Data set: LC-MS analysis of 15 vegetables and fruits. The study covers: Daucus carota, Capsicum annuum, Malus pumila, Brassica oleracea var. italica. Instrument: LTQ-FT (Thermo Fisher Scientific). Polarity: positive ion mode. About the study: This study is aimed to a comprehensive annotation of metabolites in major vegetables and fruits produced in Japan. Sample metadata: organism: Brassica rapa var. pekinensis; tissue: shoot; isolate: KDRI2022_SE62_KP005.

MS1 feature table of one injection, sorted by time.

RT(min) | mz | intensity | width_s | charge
48.98 | 421.206 | 7.0e3 | 30 | -
49.03 | 967.413 | 9.3e3 | 87 | -
49.03 | 634.300 | 8.8e3 | 46 | -
49.08 | 807.307 | 1.3e4 | 16 | -
49.08 | 488.155 | 7.9e3 | 13 | -
49.08 | 574.282 | 6.0e3 | 19 | -
49.08 | 751.767 | 4.6e3 | 55 | -
49.14 | 909.339 | 2.3e4 | 20 | -
49.14 | 849.351 | 1.8e4 | 13 | -
49.14 | 618.307 | 1.5e4 | 13 | -
49.14 | 475.180 | 6.0e3 | 14 | -
49.14 | 1120.605 | 5.2e3 | 16 | -
49.20 | 688.242 | 5.2e4 | 14 | 1
49.20 | 707.217 | 4.0e4 | 20 | 1
49.20 | 207.065 | 1.1e4 | 22 | -
49.20 | 1124.105 | 6.2e3 | 71 | -
49.20 | 319.284 | 5.0e3 | 50 | -
49.25 | 457.206 | 4.9e4 | 19 | 1
49.25 | 494.223 | 1.9e4 | 15 | -
49.25 | 385.128 | 9.6e3 | 18 | -
49.25 | 385.089 | 9.6e3 | 22 | -
49.25 | 401.063 | 8.9e3 | 18 | -
49.25 | 380.133 | 6.0e3 | 15 | -
49.25 | 964.298 | 5.8e3 | 34 | -
49.25 | 250.209 | 4.8e3 | 45 | -
49.31 | 487.123 | 4.4e4 | 21 | 1
49.31 | 459.185 | 3.2e4 | 15 | -
49.31 | 363.107 | 2.5e4 | 22 | -
49.31 | 455.225 | 2.2e4 | 15 | -
49.31 | 554.186 | 2.0e4 | 25 | -
49.31 | 486.233 | 1.9e4 | 15 | 1
49.31 | 477.196 | 1.5e4 | 15 | -
49.31 | 519.149 | 1.5e4 | 24 | -
49.31 | 471.198 | 9.7e3 | 15 | -
49.31 | 524.188 | 7.0e3 | 11 | -
49.31 | 559.141 | 5.4e3 | 15 | -
49.35 | 885.279 | 2.6e4 | 18 | 1
49.35 | 1144.386 | 2.3e4 | 18 | 1
49.40 | 501.161 | 2.9e4 | 18 | -
49.40 | 724.415 | 2.5e4 | 11 | -
49.40 | 469.242 | 9.7e3 | 15 | -
49.40 | 763.185 | 6.1e3 | 15 | -
49.49 | 910.345 | 9.1e3 | 44 | -
49.56 | 613.691 | 7.6e3 | 104 | -
49.56 | 195.065 | 7.2e3 | 23 | -
49.56 | 295.110 | 6.4e3 | 34 | -
49.63 | 414.230 | 5.9e4 | 16 | -
49.63 | 362.149 | 4.7e4 | 16 | -
49.63 | 539.248 | 1.9e4 | 42 | 1
49.63 | 436.216 | 7.5e3 | 16 | -
49.63 | 670.703 | 5.5e3 | 34 | -
49.69 | 616.289 | 1.0e4 | 31 | -
49.69 | 457.146 | 8.7e3 | 23 | -
49.69 | 846.068 | 5.8e3 | 32 | -
49.76 | 439.279 | 4.1e4 | 19 | 1
49.76 | 479.272 | 4.0e4 | 19 | 1
49.76 | 495.246 | 3.5e4 | 19 | 1
49.76 | 341.207 | 2.6e4 | 19 | -
49.76 | 440.238 | 2.1e4 | 20 | 1
49.76 | 421.268 | 1.3e4 | 19 | -
49.82 | 859.348 | 2.7e4 | 22 | -
49.82 | 289.154 | 1.9e4 | 15 | -
49.82 | 964.179 | 1.1e4 | 19 | -
49.82 | 483.235 | 7.9e3 | 23 | -
49.82 | 333.299 | 5.5e3 | 231 | -
49.88 | 693.206 | 1.3e4 | 18 | -
49.94 | 386.065 | 1.2e4 | 13 | -
49.94 | 595.216 | 1.0e4 | 48 | -
49.94 | 579.240 | 7.4e3 | 39 | -
50.00 | 557.259 | 5.9e4 | 32 | 1
50.06 | 526.146 | 3.6e4 | 11 | -
50.06 | 737.227 | 3.4e4 | 21 | 1
50.06 | 1075.326 | 1.9e4 | 15 | -
50.06 | 462.251 | 1.2e4 | 12 | -
50.06 | 414.230 | 1.0e4 | 15 | -
50.09 | 831.326 | 1.8e4 | 11 | -
50.09 | 266.102 | 1.7e4 | 21 | -
50.09 | 450.197 | 1.2e4 | 14 | -
50.09 | 471.126 | 9.0e3 | 11 | -
50.14 | 537.235 | 7.3e3 | 11 | -
50.19 | 381.111 | 2.2e4 | 18 | -
50.19 | 748.639 | 1.4e4 | 27 | -
50.19 | 562.072 | 5.6e3 | 25 | -
50.24 | 574.285 | 2.5e4 | 20 | -
50.24 | 572.267 | 8.7e3 | 20 | -
50.24 | 751.771 | 6.2e3 | 33 | -
50.30 | 546.254 | 3.8e4 | 17 | 1
50.30 | 391.284 | 3.5e4 | 2337 | -
50.30 | 488.249 | 2.7e4 | 21 | 1
50.30 | 617.257 | 2.2e4 | 24 | -
50.30 | 511.126 | 2.0e4 | 21 | -
50.30 | 588.300 | 1.7e4 | 17 | -
50.30 | 527.170 | 1.7e4 | 11 | -
50.30 | 843.092 | 1.6e4 | 108 | -
50.30 | 421.185 | 1.6e4 | 14 | -
50.30 | 962.239 | 1.3e4 | 200 | -
50.30 | 191.143 | 1.3e4 | 14 | -
50.30 | 518.259 | 1.3e4 | 24 | -
50.30 | 603.276 | 1.2e4 | 20 | -
50.30 | 500.247 | 1.2e4 | 17 | -
50.30 | 501.170 | 1.1e4 | 23 | -
50.30 | 268.593 | 1.0e4 | 9 | -
50.30 | 615.791 | 9.5e3 | 120 | -
50.30 | 209.153 | 9.4e3 | 28 | -
50.30 | 476.182 | 9.1e3 | 12 | -
50.30 | 560.266 | 8.9e3 | 30 | -
50.30 | 266.232 | 7.5e3 | 379 | -
50.30 | 839.162 | 6.9e3 | 27 | -
50.30 | 847.071 | 6.8e3 | 45 | -
50.30 | 968.325 | 6.3e3 | 14 | -
50.30 | 552.152 | 5.6e3 | 38 | -
50.30 | 436.339 | 5.0e3 | 94 | -
50.30 | 331.319 | 4.7e3 | 40 | -
50.34 | 614.738 | 1.9e4 | 104 | -
50.34 | 750.201 | 1.7e4 | 30 | -
50.34 | 964.827 | 1.1e4 | 29 | -
50.34 | 510.115 | 8.3e3 | 17 | -
50.39 | 695.220 | 9.6e3 | 11 | -
50.43 | 508.310 | 2.4e4 | 18 | 1
50.43 | 529.239 | 1.8e4 | 15 | -
50.43 | 513.267 | 1.5e4 | 20 | -
50.43 | 455.267 | 5.8e3 | 13 | -
50.43 | 473.273 | 5.6e3 | 10 | -
50.43 | 315.107 | 5.5e3 | 10 | -
50.48 | 707.212 | 9.4e3 | 18 | -
50.48 | 343.266 | 5.8e3 | 76 | -
50.48 | 618.305 | 5.1e3 | 10 | -
50.48 | 491.286 | 5.1e3 | 10 | -
50.52 | 816.340 | 1.2e4 | 13 | -
50.52 | 457.141 | 6.0e3 | 33 | -
50.56 | 891.297 | 2.6e4 | 18 | 1
50.56 | 846.064 | 5.9e3 | 29 | -
50.56 | 279.159 | 5.1e3 | 171 | -
50.60 | 709.232 | 2.8e4 | 12 | 1
50.60 | 1035.539 | 1.6e4 | 8 | -
50.60 | 871.266 | 1.0e4 | 14 | 1
50.64 | 312.198 | 6.3e3 | 10 | -
50.64 | 932.258 | 4.8e3 | 10 | -
50.68 | 670.233 | 1.6e4 | 15 | -
50.68 | 916.283 | 6.9e3 | 15 | -
50.68 | 195.088 | 4.9e3 | 168 | -
50.72 | 510.255 | 1.2e4 | 13 | -
50.72 | 392.286 | 1.1e4 | 1869 | -
50.81 | 493.181 | 2.9e4 | 16 | 1
50.81 | 633.249 | 5.8e3 | 16 | -
50.86 | 581.223 | 2.4e4 | 19 | -
50.86 | 567.244 | 1.7e4 | 16 | -
50.86 | 610.203 | 1.2e4 | 23 | -
50.86 | 589.224 | 8.2e3 | 12 | -
50.86 | 895.322 | 6.1e3 | 19 | -
50.93 | 847.315 | 1.2e4 | 19 | -
50.93 | 598.246 | 7.6e3 | 19 | -
50.98 | 340.078 | 3.2e4 | 14 | -
50.98 | 508.311 | 1.4e4 | 18 | -
50.98 | 877.327 | 1.0e4 | 27 | -
50.98 | 572.265 | 5.2e3 | 21 | -
51.04 | 437.101 | 1.8e4 | 20 | -
51.04 | 593.187 | 1.4e4 | 18 | -
51.04 | 891.317 | 7.3e3 | 27 | -
51.04 | 574.287 | 5.9e3 | 33 | -
51.04 | 432.240 | 5.8e3 | 14 | -
51.10 | 679.221 | 2.5e4 | 28 | -
51.10 | 750.202 | 1.6e4 | 44 | -
51.10 | 964.827 | 1.4e4 | 42 | -
51.10 | 526.152 | 1.1e4 | 56 | -
51.10 | 474.235 | 1.0e4 | 13 | -
51.10 | 309.205 | 6.6e3 | 45 | -
51.16 | 520.639 | 3.5e4 | 25 | 2
51.16 | 675.748 | 2.4e4 | 147 | -
51.16 | 673.217 | 2.2e4 | 183 | -
51.16 | 736.973 | 1.9e4 | 21 | 1
51.16 | 748.640 | 1.6e4 | 42 | -
51.16 | 769.214 | 1.5e4 | 16 | -
51.16 | 927.264 | 1.4e4 | 23 | -
51.16 | 613.842 | 1.2e4 | 21 | -
51.16 | 613.689 | 1.1e4 | 189 | -
51.16 | 615.789 | 9.9e3 | 108 | -
51.16 | 959.680 | 9.7e3 | 31 | -
51.16 | 1120.601 | 8.9e3 | 16 | -
51.16 | 736.920 | 8.6e3 | 16 | -
51.16 | 737.628 | 8.2e3 | 16 | -
51.16 | 737.783 | 6.8e3 | 13 | -
51.16 | 1051.335 | 6.3e3 | 23 | -
51.16 | 839.159 | 6.0e3 | 42 | -
51.16 | 207.065 | 5.9e3 | 16 | -
51.20 | 999.253 | 5.6e4 | 25 | 1
51.20 | 528.625 | 4.5e4 | 21 | 2
51.20 | 983.277 | 3.6e4 | 33 | 1
51.20 | 988.258 | 2.7e4 | 13 | 2
51.20 | 677.019 | 2.6e4 | 386 | -
51.20 | 980.770 | 2.4e4 | 16 | -
51.20 | 614.738 | 2.1e4 | 370 | -
51.20 | 612.644 | 1.8e4 | 123 | -
51.20 | 736.230 | 1.8e4 | 25 | -
51.20 | 843.093 | 1.7e4 | 123 | -
51.20 | 351.108 | 1.7e4 | 21 | -
51.20 | 1014.211 | 1.6e4 | 34 | -
51.20 | 747.085 | 1.6e4 | 181 | -
51.20 | 491.155 | 1.1e4 | 13 | -
51.20 | 967.419 | 9.4e3 | 46 | -
51.20 | 147.450 | 8.2e3 | 21 | -
51.20 | 751.769 | 7.4e3 | 45 | -
51.20 | 737.679 | 6.4e3 | 16 | -
51.20 | 749.419 | 6.3e3 | 84 | -
51.20 | 670.702 | 6.3e3 | 49 | -
51.20 | 237.087 | 5.4e3 | 90 | -
51.25 | 737.575 | 7.3e3 | 21 | -
51.31 | 455.264 | 1.3e4 | 19 | -
51.31 | 362.254 | 9.9e3 | 44 | -
51.40 | 723.211 | 2.2e4 | 18 | -
51.40 | 502.244 | 7.6e3 | 75 | -
51.48 | 635.272 | 1.9e4 | 22 | -
51.48 | 541.263 | 1.1e4 | 21 | -
51.48 | 199.029 | 8.5e3 | 282 | -
51.56 | 733.271 | 4.9e4 | 16 | 1
51.56 | 291.195 | 7.2e3 | 22 | -
51.62 | 450.196 | 4.0e4 | 18 | -
51.62 | 331.205 | 2.2e4 | 18 | 1
51.62 | 471.126 | 1.9e4 | 18 | -
51.62 | 649.287 | 1.5e4 | 45 | -
51.68 | 368.191 | 2.4e4 | 13 | -
51.68 | 964.819 | 1.1e4 | 46 | -
51.68 | 333.154 | 1.1e4 | 13 | -
51.74 | 953.267 | 3.0e4 | 28 | 1
51.74 | 260.185 | 1.3e4 | 19 | -
51.74 | 671.963 | 1.3e4 | 155 | -
51.74 | 707.021 | 7.2e3 | 19 | -
51.74 | 707.407 | 7.2e3 | 15 | -
51.78 | 225.148 | 4.5e4 | 24 | -
51.78 | 969.242 | 4.1e4 | 24 | 1
51.78 | 513.620 | 2.6e4 | 19 | 2
51.78 | 505.632 | 1.9e4 | 19 | -
51.78 | 457.206 | 1.4e4 | 23 | -
51.78 | 288.217 | 1.1e4 | 19 | -
51.78 | 351.107 | 8.0e3 | 24 | -
51.78 | 847.061 | 7.1e3 | 63 | -
51.78 | 617.257 | 6.5e3 | 31 | -
51.78 | 557.331 | 5.5e3 | 24 | -
51.78 | 392.230 | 4.6e3 | 31 | -
51.85 | 388.211 | 1.7e4 | 20 | -
51.85 | 452.211 | 1.0e4 | 18 | -
51.93 | 731.290 | 3.0e4 | 18 | 1
51.93 | 325.211 | 6.4e3 | 241 | -
52.02 | 1097.386 | 5.5e4 | 17 | 1
52.02 | 610.211 | 2.0e4 | 17 | -
52.02 | 501.195 | 1.0e4 | 17 | -
52.02 | 729.272 | 1.0e4 | 27 | -
52.08 | 455.263 | 6.1e4 | 23 | 1
52.08 | 631.141 | 1.3e4 | 15 | -
52.08 | 477.245 | 1.2e4 | 13 | -
52.08 | 474.304 | 1.1e4 | 27 | -
52.08 | 493.220 | 1.1e4 | 13 | -
52.13 | 293.211 | 5.1e3 | 18 | -
52.18 | 978.321 | 4.9e4 | 22 | -
52.18 | 933.299 | 3.5e4 | 22 | 1
52.18 | 602.242 | 2.5e4 | 14 | -
52.18 | 999.252 | 2.2e4 | 14 | -
52.18 | 983.275 | 1.9e4 | 26 | 1
52.24 | 484.138 | 5.7e4 | 19 | 1
52.24 | 608.136 | 2.0e4 | 26 | 1
52.24 | 528.179 | 1.9e4 | 18 | -
52.24 | 289.133 | 1.1e4 | 22 | -
52.24 | 508.309 | 8.2e3 | 22 | -
52.24 | 347.112 | 7.8e3 | 15 | -
52.24 | 355.150 | 7.3e3 | 26 | -
52.24 | 980.346 | 6.6e3 | 23 | -
52.24 | 647.270 | 5.3e3 | 36 | -
52.31 | 505.067 | 1.4e4 | 19 | -
52.31 | 649.289 | 7.1e3 | 28 | -
52.38 | 291.195 | 7.5e3 | 28 | -
52.46 | 918.300 | 6.0e4 | 18 | 1
52.46 | 923.252 | 1.4e4 | 18 | -
52.46 | 674.481 | 9.9e3 | 57 | -
52.51 | 729.273 | 3.9e4 | 23 | 1
52.51 | 541.264 | 1.6e4 | 16 | -
52.51 | 354.191 | 1.3e4 | 20 | -
52.51 | 967.408 | 7.6e3 | 28 | -
52.61 | 318.227 | 1.4e4 | 26 | -
52.61 | 265.179 | 8.5e3 | 20 | -
52.61 | 339.107 | 7.9e3 | 14 | -
52.65 | 283.190 | 1.1e4 | 14 | -
52.65 | 523.252 | 7.5e3 | 36 | -
52.69 | 563.138 | 1.9e4 | 20 | 1
52.69 | 750.203 | 1.3e4 | 42 | -
52.69 | 580.165 | 9.5e3 | 20 | -
52.69 | 237.087 | 6.5e3 | 44 | -
52.74 | 948.310 | 1.6e4 | 18 | 1
52.74 | 612.644 | 1.3e4 | 55 | -
52.74 | 903.291 | 1.1e4 | 18 | -
52.74 | 409.075 | 6.6e3 | 17 | -
52.79 | 340.211 | 2.0e4 | 18 | 1
52.79 | 723.211 | 7.2e3 | 13 | -
52.79 | 846.067 | 6.5e3 | 54 | -
52.84 | 369.117 | 1.1e4 | 46 | -
52.84 | 962.252 | 7.4e3 | 30 | -
52.84 | 847.054 | 5.6e3 | 27 | -
52.95 | 309.227 | 4.8e3 | 59 | -
52.99 | 978.325 | 1.5e4 | 24 | -
52.99 | 959.675 | 6.6e3 | 106 | -
53.04 | 657.077 | 1.7e4 | 18 | -
53.04 | 659.076 | 1.1e4 | 18 | -
53.04 | 627.104 | 8.5e3 | 24 | -
53.04 | 575.283 | 7.2e3 | 12 | -
53.10 | 729.274 | 5.2e4 | 15 | 1
53.10 | 602.309 | 4.7e4 | 15 | 1
53.10 | 709.247 | 3.0e4 | 18 | 1
53.10 | 485.202 | 1.9e4 | 15 | -
53.10 | 520.240 | 1.0e4 | 12 | -
53.10 | 503.213 | 9.6e3 | 15 | -
53.10 | 199.988 | 6.0e3 | 313 | -
53.15 | 746.299 | 1.2e4 | 12 | -
53.15 | 831.309 | 7.7e3 | 12 | -
53.20 | 747.088 | 1.1e4 | 72 | -
53.30 | 835.341 | 1.3e4 | 32 | -
53.30 | 948.318 | 1.0e4 | 15 | -
53.30 | 379.175 | 9.3e3 | 15 | -
53.30 | 432.202 | 5.8e3 | 12 | -
53.35 | 741.239 | 1.3e4 | 12 | -
53.40 | 711.225 | 2.0e4 | 18 | -
53.40 | 467.110 | 9.8e3 | 23 | -
53.45 | 750.201 | 1.5e4 | 57 | -
53.45 | 909.334 | 1.4e4 | 48 | -
53.45 | 489.138 | 1.3e4 | 20 | -
53.45 | 229.140 | 8.6e3 | 16 | -
53.45 | 759.283 | 7.6e3 | 23 | -
53.45 | 615.791 | 7.3e3 | 109 | -
53.45 | 252.216 | 5.2e3 | 13 | -
53.50 | 915.325 | 3.8e4 | 20 | 1
53.50 | 931.298 | 3.0e4 | 20 | 1
53.50 | 224.185 | 2.8e4 | 23 | -
53.50 | 705.274 | 2.5e4 | 17 | 1
53.50 | 560.306 | 2.3e4 | 14 | -
53.50 | 675.748 | 1.5e4 | 84 | -
53.50 | 891.325 | 9.2e3 | 33 | -
53.50 | 733.267 | 7.6e3 | 39 | -
53.50 | 355.117 | 7.3e3 | 16 | -
53.50 | 373.128 | 5.9e3 | 13 | -
53.50 | 343.117 | 5.3e3 | 20 | -
53.50 | 911.355 | 4.5e3 | 30 | -
53.55 | 541.264 | 4.9e4 | 17 | 1
53.55 | 525.267 | 1.5e4 | 19 | -
53.55 | 674.481 | 1.1e4 | 94 | -
53.55 | 581.234 | 8.8e3 | 19 | -
53.55 | 751.766 | 5.7e3 | 33 | -
53.55 | 839.170 | 5.5e3 | 20 | -
53.62 | 612.644 | 1.4e4 | 223 | -
53.62 | 748.639 | 1.2e4 | 59 | -
53.62 | 610.565 | 9.7e3 | 384 | -
53.62 | 670.704 | 5.3e3 | 91 | -
53.68 | 294.134 | 7.4e3 | 17 | -
53.75 | 257.189 | 6.3e3 | 20 | -
53.82 | 843.093 | 1.3e4 | 108 | -
53.82 | 635.274 | 6.4e3 | 30 | -
53.82 | 371.225 | 5.3e3 | 118 | -
53.89 | 715.261 | 2.1e4 | 26 | 1
53.89 | 910.357 | 1.1e4 | 48 | -
53.89 | 847.061 | 6.0e3 | 34 | -
53.95 | 353.134 | 1.1e4 | 12 | -
53.95 | 336.107 | 1.1e4 | 14 | -
53.95 | 587.331 | 9.8e3 | 12 | -
53.95 | 374.063 | 9.1e3 | 17 | -
54.01 | 613.849 | 7.5e3 | 21 | -
54.10 | 978.321 | 5.5e4 | 18 | 1
54.10 | 412.159 | 3.3e4 | 21 | 1
54.10 | 999.251 | 1.9e4 | 15 | -
54.10 | 275.200 | 7.9e3 | 35 | -
54.15 | 558.289 | 2.2e4 | 25 | 1
54.15 | 619.275 | 1.9e4 | 30 | -
54.15 | 563.247 | 1.9e4 | 22 | 1
54.15 | 983.280 | 1.7e4 | 15 | 1
54.15 | 416.246 | 1.6e4 | 15 | -
54.15 | 447.128 | 1.0e4 | 19 | -
54.15 | 962.233 | 8.3e3 | 39 | -
54.15 | 967.414 | 8.2e3 | 158 | -
54.15 | 635.268 | 6.5e3 | 12 | -
54.21 | 579.220 | 2.9e4 | 19 | 1
54.21 | 616.288 | 5.5e3 | 15 | -
54.21 | 293.210 | 5.3e3 | 12 | -
54.30 | 392.170 | 1.4e4 | 25 | -
54.30 | 620.281 | 5.5e3 | 24 | -
54.37 | 633.292 | 3.2e4 | 16 | 1
54.37 | 748.639 | 1.0e4 | 17 | -
54.37 | 959.663 | 6.8e3 | 23 | -
54.48 | 885.279 | 1.9e4 | 24 | -
54.55 | 948.312 | 3.7e4 | 17 | 1
54.55 | 969.239 | 1.3e4 | 13 | 1
54.55 | 953.265 | 1.3e4 | 13 | -
54.55 | 280.118 | 8.8e3 | 13 | -
54.59 | 602.308 | 1.0e4 | 35 | -
54.59 | 617.258 | 8.1e3 | 13 | -
54.64 | 785.478 | 2.2e4 | 24 | 1
54.64 | 877.316 | 7.5e3 | 30 | -
54.70 | 309.205 | 4.0e4 | 19 | -
54.70 | 291.195 | 1.8e4 | 19 | -
54.70 | 964.823 | 8.9e3 | 31 | -
54.76 | 782.406 | 3.6e4 | 13 | -
54.76 | 275.200 | 9.5e3 | 13 | -
54.76 | 480.219 | 8.4e3 | 16 | -
54.76 | 224.011 | 5.0e3 | 233 | -
54.82 | 579.219 | 4.7e4 | 20 | 1
